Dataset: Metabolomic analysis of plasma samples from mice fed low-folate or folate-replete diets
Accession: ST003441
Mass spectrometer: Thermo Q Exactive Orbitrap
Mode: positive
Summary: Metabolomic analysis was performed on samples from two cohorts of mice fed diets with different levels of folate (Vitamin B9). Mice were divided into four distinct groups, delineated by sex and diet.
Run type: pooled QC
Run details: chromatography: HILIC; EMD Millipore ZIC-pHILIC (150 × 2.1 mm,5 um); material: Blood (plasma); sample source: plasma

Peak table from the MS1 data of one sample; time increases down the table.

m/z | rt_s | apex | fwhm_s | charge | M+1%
123.097 | 433 | 3.7e5 | 12 | - | -
96.081 | 433 | 3.5e5 | 13 | - | -
80.049 | 433 | 2.0e5 | 24 | - | -
176.128 | 433 | 1.9e5 | 17 | - | -
374.213 | 433 | 1.7e5 | 7 | - | -
854.697 | 433 | 1.6e5 | 13 | - | -
301.111 | 433 | 1.4e5 | 11 | - | -
240.142 | 433 | 1.3e5 | 58 | - | -
73.078 | 433 | 1.2e5 | 9 | - | -
927.685 | 434 | 6.7e5 | 25 | - | -
159.113 | 434 | 4.6e5 | 12 | - | -
171.090 | 434 | 2.7e5 | 15 | - | -
232.014 | 434 | 2.2e5 | 11 | - | -
126.055 | 434 | 1.0e5 | 11 | - | -
278.065 | 434 | 8.8e4 | 9 | - | -
500.297 | 436 | 4.2e5 | 18 | - | -
873.851 | 436 | 3.2e5 | 12 | - | -
876.662 | 436 | 2.4e5 | 18 | 3 | 124
186.160 | 436 | 2.0e5 | 62 | - | -
170.085 | 436 | 1.6e5 | 8 | - | -
739.268 | 436 | 1.6e5 | 13 | - | -
207.019 | 436 | 1.4e5 | 13 | - | -
81.045 | 436 | 1.4e5 | 14 | - | -
175.023 | 436 | 1.3e5 | 11 | - | -
249.127 | 436 | 1.1e5 | 6 | - | -
118.101 | 436 | 1.0e5 | 9 | - | -
927.018 | 437 | 1.0e6 | 8 | - | -
227.139 | 437 | 8.4e5 | 14 | - | -
109.076 | 437 | 1.9e5 | 49 | - | -
212.082 | 437 | 1.8e5 | 19 | - | -
222.097 | 437 | 1.3e5 | 8 | - | -
207.063 | 437 | 1.2e5 | 7 | - | -
524.216 | 437 | 1.1e5 | 14 | - | -
768.906 | 438 | 2.7e5 | 19 | - | -
878.770 | 438 | 2.6e5 | 9 | - | -
758.923 | 438 | 2.1e5 | 7 | - | -
245.149 | 438 | 1.2e5 | 11 | - | -
834.716 | 439 | 1.1e6 | 11 | - | -
892.717 | 439 | 9.9e5 | 15 | - | -
834.917 | 439 | 6.9e5 | 6 | - | -
322.054 | 439 | 3.8e5 | 15 | - | -
763.868 | 439 | 3.7e5 | 8 | - | -
187.108 | 439 | 3.2e5 | 25 | - | -
144.102 | 439 | 2.4e5 | 21 | - | -
304.175 | 439 | 2.1e5 | 15 | - | -
890.713 | 439 | 1.6e5 | 9 | - | -
781.879 | 439 | 1.5e5 | 8 | - | -
804.550 | 439 | 1.1e5 | 8 | - | -
84.396 | 439 | 1.0e5 | 6 | - | -
790.619 | 439 | 8.0e4 | 9 | - | -
306.081 | 440 | 1.0e6 | 15 | 1 | 15
75.075 | 440 | 4.4e5 | 7 | - | -
910.934 | 440 | 3.6e5 | 45 | - | -
926.905 | 440 | 2.8e5 | 38 | - | -
928.019 | 440 | 1.9e5 | 7 | - | -
158.045 | 440 | 1.6e5 | 13 | - | -
368.094 | 440 | 9.5e4 | 9 | - | -
873.565 | 442 | 7.9e5 | 18 | - | -
910.683 | 442 | 4.3e5 | 32 | 2 | 80
764.244 | 442 | 4.1e5 | 35 | - | -
175.071 | 442 | 2.2e5 | 11 | - | -
873.327 | 442 | 2.1e5 | 7 | - | -
278.123 | 442 | 2.0e5 | 18 | - | -
985.992 | 442 | 1.6e5 | 13 | - | -
128.954 | 442 | 1.5e5 | 6 | - | -
247.129 | 442 | 1.4e5 | 15 | - | -
197.053 | 442 | 1.3e5 | 7 | - | -
966.926 | 442 | 1.2e5 | 14 | - | -
326.844 | 442 | 1.0e5 | 7 | - | -
146.081 | 442 | 9.5e4 | 13 | - | -
873.707 | 443 | 5.8e5 | 19 | - | -
854.985 | 443 | 1.8e5 | 14 | - | -
177.087 | 443 | 9.6e4 | 12 | - | -
927.573 | 444 | 1.0e6 | 15 | - | -
834.516 | 444 | 7.4e5 | 26 | - | -
127.050 | 444 | 4.1e5 | 11 | - | -
781.628 | 444 | 3.7e5 | 7 | - | -
874.130 | 444 | 2.6e5 | 8 | - | -
122.079 | 444 | 2.3e5 | 12 | - | -
911.434 | 444 | 2.0e5 | 38 | - | -
173.165 | 444 | 1.1e5 | 18 | - | -
116.103 | 445 | 7.0e5 | 7 | - | -
120.102 | 445 | 2.9e5 | 11 | - | -
960.576 | 445 | 2.2e5 | 14 | - | -
781.253 | 445 | 1.6e5 | 11 | - | -
219.175 | 445 | 1.3e5 | 12 | - | -
98.984 | 445 | 1.3e5 | 7 | - | -
116.037 | 446 | 9.8e5 | 8 | - | -
117.068 | 446 | 9.4e5 | 6 | - | -
893.718 | 446 | 4.0e5 | 17 | - | -
781.503 | 446 | 2.9e5 | 31 | - | -
876.552 | 446 | 2.3e5 | 11 | 3 | 146
333.172 | 446 | 2.2e5 | 18 | - | -
981.923 | 446 | 1.5e5 | 11 | - | -
116.065 | 447 | 6.3e5 | 7 | - | -
764.119 | 447 | 5.5e5 | 19 | - | -
122.080 | 447 | 3.7e5 | 12 | - | -
221.017 | 447 | 3.3e5 | 14 | - | -
155.010 | 447 | 2.8e5 | 13 | - | -
194.048 | 447 | 2.7e5 | 13 | - | -
122.049 | 447 | 2.3e5 | 8 | - | -
877.107 | 447 | 1.8e5 | 14 | - | -
986.368 | 447 | 1.4e5 | 15 | - | -
107.607 | 447 | 9.1e4 | 17 | - | -
160.035 | 449 | 9.2e5 | 12 | - | -
893.576 | 449 | 7.9e5 | 24 | - | -
834.817 | 449 | 7.1e5 | 5 | - | -
737.253 | 449 | 3.7e5 | 13 | - | -
498.281 | 449 | 3.0e5 | 14 | - | -
764.495 | 449 | 2.9e5 | 25 | - | -
764.621 | 449 | 2.0e5 | 21 | - | -
927.907 | 449 | 1.9e5 | 32 | - | -
854.838 | 449 | 1.6e5 | 8 | - | -
74.072 | 449 | 1.5e5 | 9 | - | -
107.632 | 449 | 9.2e4 | 12 | - | -
219.019 | 450 | 8.3e5 | 14 | - | -
138.053 | 450 | 6.5e5 | 11 | - | -
834.416 | 450 | 6.1e5 | 18 | - | -
971.141 | 450 | 4.9e5 | 21 | - | -
157.097 | 450 | 4.0e5 | 14 | - | -
121.087 | 450 | 3.5e5 | 12 | - | -
297.080 | 450 | 2.1e5 | 7 | - | -
231.134 | 450 | 2.0e5 | 18 | - | -
225.033 | 450 | 2.0e5 | 12 | - | -
729.243 | 450 | 1.9e5 | 11 | - | -
981.370 | 450 | 1.9e5 | 12 | - | -
416.028 | 450 | 1.7e5 | 17 | - | -
205.003 | 450 | 1.5e5 | 9 | - | -
272.150 | 450 | 1.0e5 | 22 | - | -
241.155 | 451 | 4.4e5 | 19 | - | -
197.129 | 451 | 3.3e5 | 50 | - | -
371.122 | 451 | 2.2e5 | 12 | - | -
166.048 | 451 | 1.9e5 | 11 | - | -
154.044 | 451 | 1.3e5 | 9 | - | -
107.644 | 451 | 1.1e5 | 17 | - | -
189.148 | 451 | 1.1e5 | 49 | - | -
872.849 | 452 | 7.6e5 | 30 | - | -
872.705 | 452 | 3.4e5 | 6 | - | -
969.473 | 452 | 3.1e5 | 9 | - | -
116.057 | 452 | 2.4e5 | 9 | - | -
158.093 | 452 | 2.0e5 | 11 | - | -
738.256 | 452 | 1.7e5 | 12 | - | -
84.081 | 452 | 1.5e5 | 12 | - | -
138.055 | 452 | 1.0e5 | 12 | - | -
107.643 | 452 | 9.9e4 | 7 | - | -
783.630 | 453 | 6.0e5 | 24 | - | -
217.155 | 453 | 5.5e5 | 14 | - | -
116.079 | 453 | 3.3e5 | 14 | - | -
763.868 | 453 | 2.0e5 | 8 | - | -
958.582 | 453 | 1.7e5 | 14 | - | -
107.620 | 453 | 1.7e5 | 12 | - | -
113.071 | 453 | 1.6e5 | 14 | - | -
80.049 | 453 | 1.2e5 | 6 | - | -
963.471 | 455 | 2.2e5 | 6 | - | -
224.113 | 455 | 1.9e5 | 17 | - | -
696.785 | 455 | 1.6e5 | 14 | - | -
213.113 | 455 | 9.5e4 | 8 | - | -
971.030 | 456 | 8.7e5 | 17 | - | -
211.105 | 456 | 5.1e5 | 12 | - | -
966.581 | 456 | 4.0e5 | 5 | - | -
967.025 | 456 | 3.2e5 | 24 | - | -
217.118 | 456 | 3.0e5 | 27 | - | -
876.662 | 456 | 2.9e5 | 5 | - | -
126.091 | 456 | 2.9e5 | 13 | - | -
212.178 | 456 | 1.8e5 | 12 | - | -
960.912 | 457 | 3.1e5 | 6 | - | -
895.579 | 457 | 2.2e5 | 6 | - | -
958.246 | 457 | 1.2e5 | 11 | - | -
122.081 | 458 | 1.0e6 | 11 | - | -
967.138 | 458 | 3.4e5 | 7 | - | -
794.024 | 458 | 2.6e5 | 9 | - | -
175.058 | 458 | 2.2e5 | 8 | - | -
453.234 | 458 | 1.8e5 | 14 | - | -
892.574 | 459 | 4.5e5 | 6 | - | -
871.727 | 459 | 4.3e5 | 12 | 2 | 87
84.284 | 459 | 1.6e5 | 19 | - | -
136.080 | 459 | 1.6e5 | 12 | - | -
226.045 | 461 | 1.1e6 | 18 | - | -
797.249 | 461 | 6.7e5 | 17 | 1 | 58
966.913 | 461 | 3.1e5 | 20 | - | -
212.109 | 461 | 2.7e5 | 18 | - | -
874.328 | 461 | 2.4e5 | 6 | - | -
965.694 | 461 | 2.3e5 | 9 | - | -
289.139 | 461 | 2.2e5 | 18 | - | -
113.035 | 461 | 1.9e5 | 9 | - | -
437.133 | 461 | 1.7e5 | 20 | - | -
215.175 | 461 | 1.7e5 | 8 | - | -
242.019 | 461 | 1.6e5 | 11 | - | -
118.065 | 462 | 9.0e5 | 13 | - | -
219.134 | 462 | 8.2e5 | 12 | - | -
871.926 | 462 | 7.1e5 | 11 | - | -
783.507 | 462 | 6.0e5 | 37 | 2 | 86
204.063 | 462 | 5.5e5 | 14 | - | -
91.054 | 462 | 4.6e5 | 13 | - | -
966.805 | 462 | 4.2e5 | 13 | - | -
872.127 | 462 | 4.2e5 | 13 | - | -
164.071 | 462 | 1.8e5 | 9 | - | -
807.276 | 462 | 1.7e5 | 13 | - | -
107.620 | 462 | 1.6e5 | 20 | - | -
960.356 | 462 | 1.6e5 | 9 | - | -
